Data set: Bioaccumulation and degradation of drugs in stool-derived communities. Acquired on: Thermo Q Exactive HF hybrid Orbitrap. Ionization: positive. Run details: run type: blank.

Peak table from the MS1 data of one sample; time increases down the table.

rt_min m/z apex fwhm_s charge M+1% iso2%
2.01 190.9669 5.1e4 7 - - -
2.01 304.2481 4.8e4 5 - - -
2.01 154.0975 4.6e4 3 - - -
2.01 354.7692 4.3e4 3 - - -
2.01 293.1962 4.2e4 4 - - -
2.02 134.1176 1.3e5 3 - - -
2.02 214.1494 1.1e5 4 - - -
2.02 132.1078 8.0e4 3 - - -
2.02 153.0659 7.5e4 5 - - -
2.02 128.0819 6.6e4 8 - - -
2.02 159.1210 6.3e4 17 - - -
2.02 566.5701 6.2e4 7 - - -
2.02 182.9405 5.9e4 15 - - -
2.02 140.0707 5.6e4 25 - - -
2.02 183.0323 5.2e4 4 - - -
2.02 536.1652 4.8e4 8 - - -
2.02 102.0746 4.7e4 5 - - -
2.02 385.2455 4.6e4 4 - - -
2.02 245.1862 4.5e4 5 - - -
2.02 330.1701 4.0e4 2 - - -
2.02 132.0657 4.0e4 3 - - -
2.03 137.9878 5.0e4 3 - - -
2.03 188.1282 4.7e4 10 - - -
2.03 168.1133 3.4e4 4 - - -
2.03 182.9757 9.3e4 10 - - -
2.03 132.0958 6.7e4 4 - - -
2.03 307.8999 5.5e4 7 - - -
2.03 73.0653 3.3e4 4 - - -
2.04 140.1070 4.4e4 4 - - -
2.04 356.2796 3.4e4 3 - - -
2.05 168.0656 1.9e5 7 - - -
2.05 129.1024 1.3e5 13 - - -
2.05 177.1485 4.3e4 2 - - -
2.05 134.0601 4.0e4 2 - - -
2.05 151.1117 3.8e4 2 - - -
2.05 89.0795 3.6e4 6 - - -
2.05 139.9986 6.0e4 12 - - -
2.05 197.1673 6.0e4 6 - - -
2.05 201.9758 5.2e4 9 - - -
2.05 118.1101 4.2e4 4 - - -
